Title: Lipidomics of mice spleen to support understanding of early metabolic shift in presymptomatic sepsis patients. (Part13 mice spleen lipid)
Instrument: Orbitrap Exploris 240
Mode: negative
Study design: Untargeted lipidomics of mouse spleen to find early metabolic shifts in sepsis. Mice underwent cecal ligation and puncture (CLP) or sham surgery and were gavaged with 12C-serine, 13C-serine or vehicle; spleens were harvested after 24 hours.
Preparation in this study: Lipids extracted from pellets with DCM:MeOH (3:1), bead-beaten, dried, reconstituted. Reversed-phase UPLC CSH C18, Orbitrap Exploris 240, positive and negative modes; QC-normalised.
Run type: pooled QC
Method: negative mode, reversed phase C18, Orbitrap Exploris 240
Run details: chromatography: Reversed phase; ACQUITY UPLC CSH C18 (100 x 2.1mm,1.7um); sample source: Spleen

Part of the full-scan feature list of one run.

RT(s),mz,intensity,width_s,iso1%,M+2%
241,875.142,5.1e5,4,57,55
241,798.126,4.7e5,5,-,-
242,797.125,5.6e5,5,-,-
242,867.517,3.4e5,5,55,-
243,202.079,1.9e6,8,10,-
243,744.136,1.2e6,5,72,43
243,849.110,1.2e6,4,65,62
243,743.139,9.6e5,4,-,-
243,444.106,8.0e5,5,20,102
243,373.045,5.5e5,18,-,-
243,711.148,4.8e5,5,67,80
243,1372.310,3.6e5,3,115,102
243,663.088,2.8e5,4,54,-
243,784.068,2.2e6,5,59,49
243,821.115,1.7e6,4,72,55
243,203.087,5.1e5,8,-,-
243,383.189,4.2e5,3,-,-
243,523.060,3.9e5,4,-,-
243,412.192,3.4e5,5,33,-
243,993.380,3.3e5,3,83,56
243,235.926,3.2e5,9,-,-
243,448.099,3.2e5,4,-,-
243,759.112,2.8e5,6,-,-
243,845.133,2.7e5,4,72,45
243,936.109,2.4e5,8,82,-
245,774.039,2.4e6,6,66,75
245,817.502,2.0e6,5,49,13
245,725.122,2.2e6,17,52,-
245,731.154,1.2e6,3,63,54
245,947.180,2.6e5,8,73,66
246,645.130,7.5e5,12,-,-
246,922.077,6.1e5,5,66,82
246,646.131,5.4e5,11,-,-
247,903.151,6.8e5,5,72,64
247,935.107,2.9e5,9,-,-
247,828.095,1.6e6,5,67,57
247,870.048,2.5e5,5,63,43
248,431.032,2.3e6,5,33,21
248,521.082,1.5e6,5,45,33
248,719.149,1.4e6,5,-,-
248,593.122,8.8e5,5,51,-
248,461.116,8.5e5,6,42,24
248,604.462,3.1e5,4,29,-
248,868.049,2.8e5,6,-,-
248,746.166,2.6e5,5,71,-
248,721.148,9.0e5,3,-,-
248,669.119,8.5e5,5,64,44
248,224.027,8.3e5,5,10,-
248,298.047,7.3e5,5,-,-
248,371.066,6.6e5,5,26,20
248,225.025,6.1e5,5,-,-
248,299.043,5.0e5,5,-,-
248,446.085,3.0e5,12,-,-
249,723.147,5.1e5,10,60,-
250,655.068,1.2e6,4,57,49
250,768.109,1.1e6,4,54,41
250,667.194,8.9e5,3,53,31
250,859.111,7.7e5,5,59,49
250,711.161,6.8e5,5,67,-
250,815.081,6.4e5,5,-,-
250,834.004,6.3e5,5,-,-
250,836.003,6.3e5,5,46,34
250,816.079,5.8e5,5,82,-
250,835.005,5.6e5,4,-,-
250,781.094,5.4e5,5,75,97
250,731.177,4.5e5,5,51,-
250,844.034,3.9e5,5,64,-
250,772.133,3.3e5,5,72,59
250,706.110,3.0e5,4,-,-
250,798.034,2.7e5,6,59,108
250,1350.249,2.6e5,5,130,-
250,808.108,2.4e5,6,74,67
250,758.080,2.5e6,5,58,70
250,752.047,1.2e6,5,42,16
250,740.021,1.0e6,5,50,54
250,647.129,5.5e5,14,50,32
250,1290.263,4.5e5,4,103,-
250,1301.294,3.3e5,3,85,66
250,789.139,3.1e5,5,64,87
250,753.208,2.7e5,5,63,41
250,1271.340,2.6e5,4,114,-
250,1300.292,2.5e5,4,-,-
250,357.014,2.4e5,6,-,-
252,713.152,3.9e5,6,64,30
252,744.048,1.1e6,6,64,86
252,738.022,9.1e5,6,50,-
252,727.121,7.6e5,18,40,22
252,754.080,3.6e5,6,74,65
253,734.019,9.7e5,6,59,105
254,219.845,4.0e5,13,-,-
256,654.302,2.9e5,5,32,-
256,831.043,2.8e5,5,-,-
256,808.037,2.6e6,5,68,-
256,818.066,2.5e6,5,70,82
256,223.028,2.2e6,5,-,-
256,297.047,1.6e6,5,-,-
256,812.033,1.2e6,5,-,-
256,719.149,8.6e5,5,64,79
256,828.095,7.6e5,5,70,58
256,669.120,5.9e5,9,69,55
